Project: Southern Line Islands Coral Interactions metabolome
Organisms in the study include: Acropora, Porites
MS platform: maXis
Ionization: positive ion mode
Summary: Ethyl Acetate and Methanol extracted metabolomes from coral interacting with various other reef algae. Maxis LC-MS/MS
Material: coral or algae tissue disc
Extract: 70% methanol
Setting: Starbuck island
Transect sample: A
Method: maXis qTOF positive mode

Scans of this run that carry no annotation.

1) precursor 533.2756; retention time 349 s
|m/e|Rel. Int.|
|-----|-----|
|189.046|59|
|203.099|57|
|211.015|60|
|233.107|66|
|237.059|68|
|237.970|63|
|272.985|81|
|273.120|61|
|339.119|65|
|348.158|57|
|349.203|61|
|406.748|68|
|408.657|70|
|419.169|62|
|449.861|63|
|479.283|60|
|523.770|62|
|533.273|1000|

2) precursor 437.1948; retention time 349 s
|m/e|Rel. Int.|
|-----|-----|
|123.118|131|
|156.035|121|
|162.085|116|
|183.044|118|
|215.105|149|
|219.079|129|
|247.133|136|
|256.057|121|
|282.040|121|
|293.953|149|
|305.024|126|
|328.230|116|
|331.212|116|
|337.165|134|
|349.895|118|
|430.921|129|
|435.307|116|
|437.193|1000|

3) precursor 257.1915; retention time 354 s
|m/e|Rel. Int.|
|-----|-----|
|95.084|464|
|100.995|643|
|123.079|905|
|131.040|488|
|131.948|619|
|132.086|512|
|135.120|476|
|142.820|536|
|145.101|1000|
|146.096|607|
|147.117|512|
|149.028|571|
|149.093|536|
|158.990|631|
|160.134|512|
|161.092|500|
|203.093|536|
|239.169|512|

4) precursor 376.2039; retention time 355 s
|m/e|Rel. Int.|
|-----|-----|
|131.001|196|
|147.030|166|
|156.036|188|
|158.995|224|
|185.093|166|
|191.178|146|
|194.097|215|
|199.023|182|
|201.028|141|
|203.096|133|
|205.052|146|
|219.018|240|
|274.873|138|
|275.118|1000|
|289.906|135|
|293.192|135|
|311.069|171|
|346.063|135|

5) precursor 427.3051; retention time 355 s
|m/e|Rel. Int.|
|-----|-----|
|154.048|188|
|168.996|180|
|207.138|161|
|208.130|176|
|220.031|192|
|225.145|1000|
|232.048|157|
|232.105|188|
|250.183|169|
|254.153|211|
|266.116|176|
|276.125|245|
|295.032|165|
|296.161|192|
|306.906|157|
|332.220|157|
|368.214|169|
|385.200|161|

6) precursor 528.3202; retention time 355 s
|m/e|Rel. Int.|
|-----|-----|
|94.954|239|
|119.085|364|
|133.101|808|
|135.081|272|
|142.095|218|
|149.132|222|
|171.115|347|
|173.137|255|
|185.134|335|
|194.100|251|
|198.133|230|
|209.139|243|
|219.049|255|
|256.178|222|
|275.120|1000|
|293.054|431|
|297.169|268|
|424.290|239|

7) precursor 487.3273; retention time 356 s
|m/e|Rel. Int.|
|-----|-----|
|105.070|52|
|130.078|59|
|149.093|51|
|168.073|57|
|174.986|54|
|194.090|58|
|204.964|57|
|219.102|48|
|235.080|51|
|267.140|61|
|277.140|65|
|287.066|53|
|293.049|51|
|317.200|51|
|422.881|50|
|484.420|61|
|485.253|54|
|487.323|1000|

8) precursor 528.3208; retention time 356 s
|m/e|Rel. Int.|
|-----|-----|
|64.986|262|
|105.068|270|
|119.090|316|
|121.103|414|
|138.030|207|
|147.027|203|
|147.116|289|
|169.108|211|
|194.097|301|
|239.182|402|
|257.187|277|
|258.285|203|
|275.122|1000|
|277.081|199|
|328.137|230|
|339.115|242|
|499.394|211|
|526.310|223|

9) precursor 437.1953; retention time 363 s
|m/e|Rel. Int.|
|-----|-----|
|121.034|70|
|121.062|73|
|121.104|59|
|137.026|78|
|156.961|70|
|202.002|95|
|214.256|67|
|246.210|58|
|247.001|110|
|258.287|67|
|317.048|58|
|325.165|59|
|329.190|59|
|357.862|70|
|367.902|63|
|397.083|71|
|398.882|67|
|437.192|1000|

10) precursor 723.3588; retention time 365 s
|m/e|Rel. Int.|
|-----|-----|
|196.121|144|
|294.280|263|
|295.322|126|
|305.207|113|
|307.184|122|
|309.169|151|
|309.201|146|
|312.165|117|
|312.290|158|
|353.093|131|
|382.279|122|
|385.129|225|
|437.192|903|
|438.192|230|
|443.115|110|
|455.128|119|
|721.338|155|
|723.353|1000|

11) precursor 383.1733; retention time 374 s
|m/e|Rel. Int.|
|-----|-----|
|130.999|362|
|156.033|356|
|166.085|298|
|201.014|287|
|221.117|458|
|228.057|745|
|228.881|303|
|249.086|287|
|275.048|383|
|287.937|287|
|293.049|585|
|302.145|1000|
|310.666|287|
|324.319|282|
|335.154|351|
|381.129|298|
|381.255|378|
|383.177|537|

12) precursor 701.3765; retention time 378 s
|m/e|Rel. Int.|
|-----|-----|
|187.146|174|
|267.215|178|
|271.150|202|
|278.156|166|
|289.167|198|
|391.212|174|
|391.704|190|
|392.303|285|
|395.170|190|
|411.708|174|
|437.191|328|
|456.059|174|
|573.738|213|
|580.346|166|
|581.372|174|
|645.601|182|
|699.365|186|
|701.371|1000|

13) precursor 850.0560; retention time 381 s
|m/e|Rel. Int.|
|-----|-----|
|266.155|211|
|318.211|207|
|325.761|211|
|365.109|181|
|383.167|176|
|390.307|181|
|433.038|229|
|434.182|185|
|437.191|683|
|442.236|203|
|499.229|198|
|515.250|185|
|538.304|189|
|541.717|181|
|711.998|181|
|793.010|185|
|807.996|1000|
|809.000|278|

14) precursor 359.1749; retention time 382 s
|m/e|Rel. Int.|
|-----|-----|
|146.114|405|
|149.101|421|
|156.036|389|
|158.118|444|
|185.018|500|
|185.048|413|
|191.036|389|
|200.949|405|
|215.029|428|
|233.189|381|
|264.188|421|
|278.142|881|
|297.063|437|
|301.175|556|
|306.920|421|
|335.153|1000|
|357.253|611|
|359.170|397|

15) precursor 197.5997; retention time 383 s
|m/e|Rel. Int.|
|-----|-----|
|124.057|233|
|125.070|306|
|129.064|315|
|136.063|224|
|138.068|655|
|139.058|216|
|145.079|254|
|147.075|599|
|150.072|211|
|156.082|1000|
|156.977|336|
|158.966|345|
|159.075|237|
|165.032|211|
|165.084|646|
|168.080|599|
|175.970|216|
|177.084|448|

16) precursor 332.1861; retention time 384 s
|m/e|Rel. Int.|
|-----|-----|
|91.056|352|
|110.013|432|
|119.019|352|
|119.086|408|
|123.041|320|
|147.122|392|
|148.111|1000|
|150.103|432|
|156.974|360|
|176.073|328|
|195.143|376|
|196.982|352|
|202.866|344|
|207.049|368|
|220.129|400|
|229.119|336|
|239.015|336|
|256.070|392|

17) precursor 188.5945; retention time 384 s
|m/e|Rel. Int.|
|-----|-----|
|95.002|376|
|109.001|333|
|121.047|347|
|129.064|773|
|131.056|333|
|133.066|362|
|138.068|354|
|147.076|603|
|150.069|326|
|154.095|411|
|156.080|844|
|158.048|397|
|158.079|340|
|159.080|354|
|165.086|1000|
|168.077|383|
|177.088|383|
|186.090|589|

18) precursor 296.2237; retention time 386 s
|m/e|Rel. Int.|
|-----|-----|
|68.900|299|
|104.109|268|
|105.072|331|
|107.050|1000|
|124.121|280|
|129.074|274|
|138.065|293|
|140.039|287|
|164.989|408|
|181.985|357|
|187.225|274|
|189.093|318|
|195.073|287|
|197.941|287|
|204.098|293|
|211.035|331|
|222.050|274|
|267.096|280|

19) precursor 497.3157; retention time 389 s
|m/e|Rel. Int.|
|-----|-----|
|93.068|47|
|124.999|118|
|177.104|61|
|184.073|1000|
|185.078|117|
|186.102|47|
|243.289|62|
|246.142|63|
|260.227|54|
|301.166|48|
|313.270|45|
|319.907|46|
|335.248|51|
|361.195|46|
|374.001|56|
|374.124|46|
|473.288|50|
|495.219|49|

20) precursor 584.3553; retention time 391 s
|m/e|Rel. Int.|
|-----|-----|
|132.104|204|
|191.179|204|
|242.283|268|
|258.141|204|
|277.181|212|
|289.153|554|
|298.313|223|
|300.082|201|
|319.227|186|
|321.236|197|
|349.203|216|
|360.151|208|
|395.194|204|
|481.255|361|
|525.285|1000|
|526.287|327|
|527.289|234|
|536.694|204|

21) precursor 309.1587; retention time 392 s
|m/e|Rel. Int.|
|-----|-----|
|95.086|326|
|96.044|370|
|104.050|867|
|107.059|348|
|119.015|341|
|127.074|355|
|131.087|348|
|136.932|659|
|138.983|385|
|142.074|548|
|148.113|1000|
|149.092|733|
|154.963|341|
|159.098|363|
|166.122|556|
|172.016|519|
|176.105|481|
|183.028|341|

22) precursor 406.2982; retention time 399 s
|m/e|Rel. Int.|
|-----|-----|
|108.098|295|
|118.068|357|
|122.106|478|
|123.041|353|
|131.001|280|
|132.083|295|
|135.115|401|
|149.135|295|
|174.092|314|
|218.158|275|
|220.090|353|
|221.110|416|
|236.162|343|
|262.256|498|
|296.144|329|
|376.286|488|
|388.286|1000|
|389.276|338|

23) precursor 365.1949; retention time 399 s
|m/e|Rel. Int.|
|-----|-----|
|123.080|389|
|125.060|503|
|137.092|317|
|147.118|539|
|149.130|401|
|153.053|473|
|165.128|323|
|171.067|305|
|179.144|1000|
|181.125|479|
|193.157|311|
|293.213|473|
|303.274|335|
|321.273|491|
|331.190|317|
|331.263|317|
|347.253|479|
|349.274|611|

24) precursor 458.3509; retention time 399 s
|m/e|Rel. Int.|
|-----|-----|
|158.116|107|
|174.075|146|
|176.993|53|
|193.057|50|
|229.084|47|
|230.139|341|
|231.144|52|
|256.003|48|
|285.995|51|
|286.201|1000|
|287.203|143|
|288.205|48|
|342.265|651|
|343.265|218|
|399.256|46|
|417.238|65|
|419.255|168|
|458.346|71|

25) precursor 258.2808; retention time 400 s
|m/e|Rel. Int.|
|-----|-----|
|99.044|297|
|102.923|263|
|103.032|351|
|112.048|527|
|117.070|291|
|118.923|547|
|136.932|547|
|154.065|284|
|154.939|1000|
|158.098|263|
|166.999|284|
|172.110|595|
|172.955|311|
|176.966|270|
|181.025|257|
|192.088|291|
|200.974|344|
|250.032|263|

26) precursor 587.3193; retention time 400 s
|m/e|Rel. Int.|
|-----|-----|
|106.070|174|
|149.025|162|
|175.023|199|
|223.053|150|
|237.166|171|
|280.201|153|
|301.139|203|
|310.101|181|
|317.179|150|
|319.221|156|
|323.273|171|
|349.197|159|
|365.132|156|
|438.202|146|
|459.244|352|
|460.251|230|
|546.225|143|
|587.321|1000|

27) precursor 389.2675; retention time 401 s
|m/e|Rel. Int.|
|-----|-----|
|109.101|323|
|131.088|316|
|136.932|441|
|149.024|1000|
|180.147|353|
|221.116|316|
|226.043|316|
|260.156|346|
|276.151|302|
|281.048|346|
|296.199|331|
|299.076|323|
|305.143|397|
|325.119|309|
|329.212|323|
|349.177|338|
|373.308|419|
|387.267|456|

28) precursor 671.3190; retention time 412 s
|m/e|Rel. Int.|
|-----|-----|
|104.107|142|
|109.063|151|
|249.114|151|
|265.009|196|
|283.020|833|
|283.995|145|
|321.162|185|
|365.129|153|
|377.164|220|
|377.238|151|
|377.267|199|
|410.135|148|
|470.659|151|
|491.255|688|
|492.257|199|
|493.257|212|
|509.260|153|
|671.312|1000|

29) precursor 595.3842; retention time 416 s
|m/e|Rel. Int.|
|-----|-----|
|104.107|81|
|150.033|46|
|228.162|48|
|275.163|48|
|279.026|45|
|299.372|50|
|301.140|111|
|305.174|63|
|315.198|85|
|316.198|60|
|319.232|53|
|338.672|56|
|365.130|60|
|374.251|53|
|487.228|45|
|508.383|51|
|535.039|54|
|595.381|1000|

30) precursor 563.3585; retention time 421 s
|m/e|Rel. Int.|
|-----|-----|
|137.061|21|
|181.046|23|
|184.071|24|
|257.132|20|
|270.316|151|
|271.316|50|
|288.924|20|
|291.226|46|
|292.228|28|
|293.172|1000|
|294.176|272|
|295.227|27|
|297.239|26|
|345.257|22|
|381.214|26|
|442.705|23|
|505.286|22|
|561.329|21|
